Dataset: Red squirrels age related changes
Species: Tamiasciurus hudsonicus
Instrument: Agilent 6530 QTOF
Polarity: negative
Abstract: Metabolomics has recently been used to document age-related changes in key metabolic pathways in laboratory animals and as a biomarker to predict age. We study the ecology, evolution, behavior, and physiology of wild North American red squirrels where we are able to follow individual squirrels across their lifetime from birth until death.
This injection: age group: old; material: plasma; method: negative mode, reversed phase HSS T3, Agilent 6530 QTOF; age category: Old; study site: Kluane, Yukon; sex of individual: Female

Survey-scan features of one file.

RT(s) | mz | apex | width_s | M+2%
1337 | 409.275 | 5.3e3 | 3 | -
1337 | 792.575 | 4.9e3 | 3 | -
1337 | 816.509 | 4.6e3 | 4 | -
1337 | 834.585 | 4.6e3 | 2 | -
1337 | 670.290 | 2.2e3 | 7 | -
1337 | 376.156 | 2.1e3 | 3 | -
1337 | 461.327 | 2.1e3 | 5 | -
1337 | 688.261 | 1.6e3 | 3 | -
1337 | 414.192 | 1.4e3 | 7 | -
1337 | 487.294 | 5.5e3 | 3 | -
1337 | 577.376 | 3.3e3 | 4 | -
1337 | 426.172 | 2.6e3 | 4 | -
1337 | 511.297 | 2.3e3 | 7 | -
1337 | 629.520 | 2.1e3 | 3 | -
1337 | 643.532 | 1.7e3 | 3 | -
1337 | 446.177 | 1.4e3 | 2 | -
1338 | 714.508 | 1.8e3 | 7 | -
1338 | 343.082 | 2.0e3 | 4 | -
1338 | 134.867 | 1.4e3 | 3 | -
1339 | 271.228 | 8.7e3 | 3 | -
1339 | 794.538 | 7.4e3 | 3 | 17
1340 | 327.255 | 8.2e3 | 3 | -
1340 | 367.193 | 6.5e3 | 3 | -
1340 | 389.270 | 4.6e3 | 7 | -
1340 | 631.478 | 4.5e3 | 3 | 24
1340 | 645.494 | 4.4e3 | 3 | 21
1340 | 455.281 | 1.4e3 | 3 | -
1340 | 520.268 | 3.5e3 | 4 | -
1340 | 295.228 | 3.3e3 | 3 | -
1340 | 466.294 | 2.2e3 | 4 | -
1340 | 908.604 | 2.0e3 | 3 | -
1340 | 421.296 | 1.8e3 | 4 | -
1340 | 428.135 | 1.6e3 | 3 | -
1340 | 844.554 | 1.3e3 | 4 | -
1341 | 275.198 | 3.4e3 | 3 | -
1341 | 546.286 | 3.3e3 | 3 | -
1341 | 506.326 | 1.7e3 | 4 | -
1341 | 997.629 | 6.1e3 | 4 | -
1341 | 599.312 | 2.5e3 | 5 | -
1341 | 424.303 | 2.1e3 | 4 | -
1341 | 312.173 | 2.0e3 | 7 | -
1341 | 662.278 | 2.0e3 | 4 | -
1341 | 313.272 | 1.7e3 | 4 | -
1342 | 658.335 | 8.1e3 | 4 | -
1342 | 423.310 | 5.5e3 | 3 | -
1342 | 460.284 | 5.2e3 | 3 | -
1342 | 676.302 | 5.2e3 | 4 | -
1342 | 325.274 | 5.1e3 | 5 | -
1342 | 800.512 | 3.5e3 | 5 | 25
1342 | 319.188 | 3.4e3 | 3 | -
1342 | 365.267 | 3.0e3 | 4 | -
1342 | 726.325 | 2.2e3 | 4 | -
1342 | 163.898 | 1.7e3 | 6 | -
1342 | 583.472 | 1.6e3 | 3 | -
1342 | 424.155 | 1.5e3 | 3 | -
1342 | 597.492 | 1.4e3 | 3 | -
1342 | 670.390 | 3.7e3 | 3 | -
1342 | 850.527 | 2.3e3 | 4 | -
1342 | 648.307 | 2.2e3 | 3 | -
1342 | 461.298 | 1.6e3 | 3 | -
1342 | 744.295 | 1.5e3 | 3 | -
1343 | 367.244 | 6.8e3 | 3 | -
1343 | 604.319 | 6.3e3 | 3 | 49
1343 | 381.260 | 6.1e3 | 4 | -
1343 | 409.305 | 4.2e3 | 3 | -
1343 | 682.336 | 3.3e3 | 3 | -
1343 | 241.216 | 3.3e3 | 5 | -
1343 | 578.346 | 3.0e3 | 4 | -
1343 | 134.892 | 3.0e3 | 3 | -
1343 | 383.257 | 2.5e3 | 3 | -
1343 | 163.896 | 2.4e3 | 5 | -
1343 | 119.908 | 2.0e3 | 4 | -
1343 | 433.294 | 2.0e3 | 3 | 78
1343 | 128.949 | 1.7e3 | 6 | -
1343 | 132.939 | 1.6e3 | 5 | -
1343 | 98.939 | 1.5e3 | 5 | -
1343 | 239.201 | 4.5e3 | 7 | -
1343 | 550.352 | 4.2e3 | 2 | -
1343 | 241.217 | 3.7e3 | 4 | -
1343 | 101.935 | 3.0e3 | 5 | -
1343 | 441.282 | 3.0e3 | 2 | -
1343 | 375.255 | 2.9e3 | 4 | -
1343 | 174.955 | 2.8e3 | 4 | -
1343 | 341.269 | 2.5e3 | 3 | -
1343 | 407.282 | 1.7e3 | 4 | -
1343 | 136.892 | 1.7e3 | 4 | -
1343 | 874.536 | 1.5e3 | 3 | -
1343 | 363.138 | 1.5e3 | 3 | -
1343 | 455.264 | 1.3e3 | 5 | -
1344 | 373.166 | 6.1e3 | 4 | -
1344 | 543.330 | 5.7e3 | 2 | -
1344 | 451.307 | 4.5e3 | 3 | -
1344 | 505.351 | 3.5e3 | 3 | -
1344 | 544.325 | 3.1e3 | 2 | -
1344 | 770.315 | 1.5e3 | 2 | -
1344 | 102.938 | 1.4e3 | 4 | -
1344 | 826.527 | 7.9e3 | 5 | 19
1344 | 638.278 | 5.5e3 | 7 | -
1344 | 811.540 | 4.0e3 | 3 | -
1344 | 173.927 | 2.8e3 | 10 | -
1344 | 129.936 | 2.4e3 | 7 | -
1344 | 842.524 | 1.9e3 | 7 | -
1344 | 714.278 | 1.7e3 | 6 | -
1344 | 703.330 | 1.6e3 | 3 | -
1345 | 652.293 | 7.2e3 | 6 | 15
1345 | 696.305 | 2.2e3 | 8 | -
1345 | 134.864 | 2.0e3 | 7 | -
1345 | 465.308 | 2.0e3 | 3 | -
1345 | 528.301 | 2.3e3 | 5 | -
1345 | 984.649 | 1.7e3 | 3 | -
1346 | 399.275 | 7.7e3 | 4 | -
1346 | 281.248 | 2.7e3 | 4 | -
1346 | 560.320 | 1.6e3 | 5 | -
1347 | 385.239 | 2.9e3 | 3 | -
1347 | 395.189 | 2.0e3 | 4 | -
1348 | 957.595 | 6.7e3 | 3 | 16
1348 | 578.219 | 2.7e3 | 4 | 32
1348 | 492.313 | 2.3e3 | 2 | -
1348 | 593.365 | 3.3e3 | 3 | -
1348 | 536.254 | 1.7e3 | 3 | -
1348 | 603.501 | 1.4e3 | 2 | -
1348 | 119.909 | 1.4e3 | 5 | -
1348 | 696.405 | 1.4e3 | 5 | -
1348 | 365.248 | 1.3e3 | 2 | -
1348 | 764.291 | 1.3e3 | 3 | -
1348 | 297.243 | 7.2e3 | 3 | -
1348 | 339.216 | 6.2e3 | 3 | -
1348 | 702.322 | 5.2e3 | 5 | -
1348 | 624.306 | 5.0e3 | 3 | -
1348 | 580.360 | 3.4e3 | 4 | -
1348 | 353.203 | 3.2e3 | 3 | -
1348 | 792.576 | 2.9e3 | 3 | -
1348 | 614.276 | 2.1e3 | 2 | -
1348 | 651.398 | 1.7e3 | 4 | -
1348 | 641.369 | 1.6e3 | 3 | -
1348 | 163.897 | 1.6e3 | 14 | -
1348 | 832.518 | 1.5e3 | 8 | -
1348 | 467.321 | 1.4e3 | 4 | -
1349 | 251.202 | 2.4e3 | 3 | -
1349 | 770.317 | 1.9e3 | 3 | -
1349 | 560.327 | 1.6e3 | 5 | -
1350 | 748.548 | 7.6e3 | 3 | -
1350 | 509.349 | 6.3e3 | 4 | -
1350 | 356.130 | 6.0e3 | 4 | -
1350 | 499.320 | 3.9e3 | 4 | 53
1350 | 816.534 | 2.8e3 | 3 | -
1350 | 457.285 | 2.6e3 | 6 | -
1350 | 275.171 | 2.0e3 | 7 | -
1350 | 625.319 | 1.8e3 | 3 | -
1350 | 608.333 | 1.8e3 | 5 | -
1350 | 347.109 | 1.6e3 | 4 | -
1350 | 599.324 | 1.5e3 | 7 | -
1350 | 692.303 | 1.4e3 | 6 | -
1350 | 136.891 | 1.3e3 | 4 | -
1350 | 524.336 | 8.4e3 | 3 | -
1350 | 273.209 | 7.5e3 | 3 | -
1350 | 538.333 | 6.8e3 | 2 | -
1350 | 573.492 | 6.0e3 | 4 | 17
1350 | 582.357 | 6.0e3 | 3 | -
1350 | 346.101 | 5.7e3 | 3 | -
1350 | 477.392 | 5.6e3 | 2 | -
1350 | 559.475 | 5.2e3 | 4 | -
1350 | 539.343 | 4.2e3 | 2 | -
1350 | 285.160 | 4.1e3 | 2 | -
1350 | 363.176 | 3.5e3 | 3 | -
1350 | 134.893 | 2.9e3 | 11 | -
1350 | 357.145 | 2.7e3 | 4 | -
1350 | 606.335 | 2.6e3 | 3 | -
1350 | 863.558 | 2.6e3 | 15 | -
1350 | 691.551 | 2.4e3 | 3 | -
1350 | 348.100 | 2.2e3 | 2 | -
1350 | 739.539 | 2.2e3 | 2 | -
1350 | 377.131 | 1.8e3 | 3 | -
1350 | 342.151 | 1.8e3 | 3 | -
1350 | 596.342 | 1.8e3 | 4 | -
1350 | 431.171 | 1.8e3 | 4 | -
1350 | 367.102 | 1.7e3 | 3 | -
1350 | 514.306 | 1.6e3 | 3 | -
1350 | 741.537 | 1.4e3 | 3 | -
1350 | 597.344 | 1.4e3 | 3 | -
1350 | 98.939 | 1.4e3 | 14 | -
1351 | 736.551 | 5.7e3 | 3 | -
1351 | 353.199 | 3.8e3 | 11 | -
1351 | 414.137 | 2.1e3 | 4 | -
1351 | 804.537 | 1.9e3 | 2 | -
1351 | 355.286 | 1.3e3 | 2 | -
1351 | 423.279 | 2.8e3 | 3 | -
1351 | 987.642 | 2.1e3 | 3 | -
1351 | 945.632 | 2.0e3 | 3 | -
1351 | 814.521 | 1.6e3 | 4 | -
1351 | 313.169 | 1.5e3 | 5 | -
1352 | 363.251 | 5.0e3 | 4 | -
1352 | 690.325 | 4.4e3 | 3 | -
1352 | 612.306 | 4.4e3 | 3 | -
1352 | 640.295 | 4.0e3 | 3 | -
1352 | 626.283 | 3.7e3 | 3 | -
1352 | 850.616 | 3.6e3 | 2 | -
1352 | 494.326 | 3.4e3 | 4 | -
1352 | 413.257 | 3.0e3 | 5 | -
1352 | 614.310 | 2.3e3 | 3 | -
1352 | 924.634 | 2.0e3 | 3 | -
1352 | 680.297 | 1.5e3 | 2 | -
1352 | 369.240 | 4.3e3 | 10 | -
1352 | 134.864 | 1.6e3 | 9 | -
1352 | 534.284 | 1.6e3 | 2 | -
1352 | 976.644 | 1.3e3 | 2 | -
1353 | 403.309 | 7.3e3 | 3 | 44
1353 | 413.336 | 5.3e3 | 3 | -
1353 | 489.309 | 2.4e3 | 9 | -
1353 | 128.950 | 1.8e3 | 14 | -
1353 | 900.630 | 1.5e3 | 2 | -
1353 | 192.928 | 1.4e3 | 13 | -
1353 | 449.324 | 3.4e3 | 5 | -
1353 | 283.191 | 2.9e3 | 3 | -
1353 | 786.560 | 2.8e3 | 3 | -
1353 | 325.268 | 2.2e3 | 5 | -
1353 | 303.231 | 1.7e3 | 5 | -
1354 | 516.322 | 5.5e3 | 3 | 38
1354 | 728.342 | 2.3e3 | 4 | -
1354 | 665.411 | 2.3e3 | 4 | -
1354 | 459.309 | 2.2e3 | 6 | -
1354 | 532.335 | 1.7e3 | 3 | -
1354 | 758.570 | 1.6e3 | 3 | -
1354 | 824.580 | 6.0e3 | 3 | -
1354 | 439.311 | 3.5e3 | 3 | -
1354 | 433.330 | 2.9e3 | 6 | -
1354 | 101.935 | 2.9e3 | 14 | -
1354 | 892.570 | 2.2e3 | 3 | 33
1354 | 678.310 | 2.2e3 | 4 | -
1354 | 398.118 | 1.7e3 | 4 | -
1354 | 652.321 | 1.6e3 | 2 | -
1354 | 664.300 | 1.5e3 | 3 | -
1354 | 845.644 | 1.4e3 | 3 | -
1354 | 798.558 | 1.3e3 | 5 | -
1355 | 337.155 | 7.1e3 | 8 | -
1355 | 377.144 | 6.4e3 | 4 | -
1355 | 682.392 | 5.7e3 | 4 | 29
1355 | 425.149 | 5.5e3 | 4 | -
1355 | 577.423 | 5.2e3 | 3 | 13
1355 | 406.146 | 5.0e3 | 5 | -
1355 | 451.338 | 4.9e3 | 3 | -
1355 | 335.176 | 4.2e3 | 3 | -
1355 | 413.191 | 3.7e3 | 4 | -
1355 | 657.370 | 3.7e3 | 4 | -
1355 | 396.117 | 3.6e3 | 4 | -
1355 | 378.148 | 3.2e3 | 3 | -
1355 | 407.163 | 3.1e3 | 3 | -
1355 | 415.122 | 2.6e3 | 4 | -
1355 | 650.329 | 2.4e3 | 3 | -
1355 | 417.119 | 1.8e3 | 4 | -
1355 | 889.583 | 1.5e3 | 4 | 62
1355 | 645.404 | 1.5e3 | 3 | -
1355 | 659.366 | 1.3e3 | 3 | -
1355 | 457.282 | 1.3e3 | 3 | -
1355 | 953.539 | 1.3e3 | 9 | -
1355 | 623.507 | 8.7e3 | 4 | 17
1355 | 609.492 | 8.4e3 | 4 | 23
1355 | 450.171 | 6.6e3 | 4 | 12
1355 | 265.217 | 4.5e3 | 3 | -
1355 | 464.154 | 2.5e3 | 4 | -
1355 | 481.183 | 1.6e3 | 4 | -
1355 | 315.194 | 1.5e3 | 4 | -
1355 | 397.126 | 1.4e3 | 4 | -
1355 | 338.270 | 1.4e3 | 3 | -
1355 | 914.617 | 1.3e3 | 3 | -
1356 | 425.322 | 1.5e3 | 8 | -
1356 | 297.243 | 5.4e3 | 4 | -
1356 | 772.328 | 1.8e3 | 6 | -
1357 | 704.340 | 5.7e3 | 4 | -
1357 | 626.323 | 5.5e3 | 4 | 42
1357 | 654.310 | 5.2e3 | 3 | -
1357 | 508.341 | 4.2e3 | 3 | -
1357 | 640.294 | 4.0e3 | 4 | -
1357 | 985.664 | 2.5e3 | 3 | -
1357 | 834.536 | 1.6e3 | 7 | 51
1357 | 776.581 | 6.6e3 | 3 | -
1357 | 548.299 | 3.0e3 | 4 | -
1357 | 694.309 | 1.9e3 | 4 | -
1357 | 912.556 | 1.3e3 | 4 | -
1358 | 426.171 | 5.9e3 | 4 | -
1358 | 585.492 | 5.6e3 | 4 | -
1358 | 451.341 | 5.1e3 | 4 | -
1358 | 440.150 | 2.6e3 | 5 | -
1358 | 844.567 | 2.6e3 | 3 | -
1358 | 609.367 | 2.6e3 | 3 | -
1358 | 483.308 | 2.3e3 | 4 | -
1358 | 726.454 | 2.1e3 | 5 | -
1358 | 648.368 | 2.0e3 | 3 | -
1358 | 591.374 | 1.5e3 | 3 | -
1358 | 299.225 | 6.1e3 | 3 | -
1358 | 634.390 | 5.6e3 | 3 | -
1358 | 707.420 | 3.0e3 | 4 | -
1358 | 397.219 | 3.0e3 | 4 | -
1358 | 697.394 | 2.9e3 | 4 | -
1358 | 590.362 | 2.5e3 | 3 | -
1358 | 431.315 | 2.1e3 | 4 | -
1358 | 745.579 | 1.5e3 | 3 | -
1358 | 611.363 | 1.5e3 | 4 | -
1359 | 599.508 | 7.2e3 | 4 | 18
1359 | 401.148 | 5.1e3 | 5 | 43
1359 | 620.359 | 4.9e3 | 3 | -
1359 | 353.144 | 4.7e3 | 3 | -
1359 | 382.146 | 4.2e3 | 4 | -
1359 | 389.189 | 2.9e3 | 3 | -
1359 | 372.118 | 2.9e3 | 4 | -
1359 | 529.424 | 2.8e3 | 3 | -
1359 | 760.587 | 2.2e3 | 3 | -
1359 | 136.892 | 1.7e3 | 9 | -
1359 | 393.120 | 1.6e3 | 3 | -
1359 | 461.329 | 1.5e3 | 6 | -
1359 | 599.337 | 1.5e3 | 4 | -
1359 | 289.196 | 1.5e3 | 4 | -
1359 | 953.549 | 1.4e3 | 4 | -
1359 | 464.313 | 6.8e3 | 3 | -
1359 | 337.152 | 6.4e3 | 5 | -
1359 | 365.245 | 3.5e3 | 3 | -
1359 | 312.173 | 3.5e3 | 13 | -
1359 | 461.325 | 2.7e3 | 4 | -
1359 | 375.277 | 2.3e3 | 2 | -
1359 | 174.956 | 2.2e3 | 14 | -
1359 | 622.382 | 2.2e3 | 3 | -
1359 | 698.621 | 1.9e3 | 14 | -
1360 | 359.177 | 3.1e3 | 2 | -
1360 | 437.192 | 2.1e3 | 3 | -
1360 | 361.174 | 1.3e3 | 3 | -
1360 | 730.393 | 4.9e3 | 2 | -
1360 | 686.370 | 2.1e3 | 4 | -
1360 | 449.151 | 1.8e3 | 5 | -
1360 | 430.145 | 1.7e3 | 4 | -
1360 | 777.578 | 1.5e3 | 4 | -
1360 | 684.400 | 1.4e3 | 5 | -
1360 | 657.368 | 1.4e3 | 5 | -
1361 | 657.511 | 5.0e3 | 3 | -
1361 | 474.174 | 4.6e3 | 4 | -
1361 | 625.427 | 3.5e3 | 4 | -
1361 | 892.570 | 3.2e3 | 3 | -
1361 | 638.355 | 2.5e3 | 8 | -
1361 | 488.152 | 2.2e3 | 4 | -
1361 | 626.419 | 2.2e3 | 2 | -
1361 | 285.244 | 1.8e3 | 3 | -
1361 | 654.310 | 5.6e3 | 5 | -
1361 | 961.589 | 4.7e3 | 2 | -
1361 | 705.367 | 3.9e3 | 4 | -
1361 | 355.284 | 3.1e3 | 3 | -
1361 | 450.301 | 2.9e3 | 3 | -
1361 | 964.869 | 2.0e3 | 4 | -
1361 | 449.146 | 1.6e3 | 5 | -
1361 | 775.448 | 1.6e3 | 2 | -
1361 | 965.604 | 1.3e3 | 3 | -
1362 | 901.583 | 1.3e3 | 4 | -
1363 | 587.508 | 4.1e3 | 3 | -
1363 | 287.224 | 3.3e3 | 2 | -
1363 | 573.492 | 3.2e3 | 3 | -
1363 | 414.172 | 2.6e3 | 2 | -
1363 | 685.573 | 2.3e3 | 3 | -
1363 | 670.393 | 2.3e3 | 4 | -
1363 | 491.357 | 1.9e3 | 6 | -
1363 | 580.239 | 1.4e3 | 3 | -
1363 | 561.335 | 6.0e3 | 5 | -
1363 | 548.298 | 5.5e3 | 4 | -
1363 | 309.205 | 4.3e3 | 2 | -
1363 | 655.314 | 2.5e3 | 4 | -
1363 | 698.422 | 2.2e3 | 6 | -
1363 | 494.325 | 2.1e3 | 4 | -
1363 | 675.542 | 1.9e3 | 3 | -
1364 | 659.507 | 5.7e3 | 3 | -
1364 | 989.627 | 1.3e3 | 3 | -
1364 | 653.453 | 8.2e3 | 3 | -
1364 | 299.259 | 6.2e3 | 3 | -
1364 | 427.160 | 5.2e3 | 3 | -
1364 | 967.633 | 4.5e3 | 2 | -
1364 | 734.424 | 4.3e3 | 3 | -
1364 | 735.426 | 3.4e3 | 3 | -
1364 | 476.187 | 3.0e3 | 4 | -
1364 | 991.636 | 2.3e3 | 3 | -
1364 | 714.403 | 2.0e3 | 2 | -
1364 | 941.646 | 1.6e3 | 5 | -
1364 | 174.955 | 1.3e3 | 5 | -
1365 | 919.632 | 7.6e3 | 2 | -
1365 | 710.420 | 6.7e3 | 4 | 31
1365 | 870.585 | 6.7e3 | 3 | 17
1365 | 403.159 | 5.1e3 | 2 | -
1365 | 944.642 | 4.4e3 | 3 | -
1365 | 685.401 | 2.5e3 | 3 | -
1365 | 724.407 | 1.8e3 | 3 | -
1365 | 455.322 | 1.6e3 | 3 | -
1365 | 603.439 | 1.6e3 | 3 | -
1365 | 683.396 | 1.5e3 | 5 | -
1365 | 782.532 | 1.5e3 | 4 | -
1365 | 862.553 | 6.5e3 | 6 | -
1365 | 361.192 | 6.2e3 | 3 | -
1365 | 433.332 | 5.0e3 | 8 | -
1365 | 422.133 | 3.1e3 | 3 | -
1365 | 438.203 | 3.1e3 | 3 | -
1365 | 439.207 | 3.0e3 | 3 | -
1365 | 452.315 | 2.3e3 | 5 | -
1365 | 467.177 | 2.2e3 | 5 | -
1365 | 907.670 | 2.1e3 | 3 | -
1365 | 732.425 | 1.9e3 | 4 | -
1365 | 983.670 | 1.9e3 | 3 | -
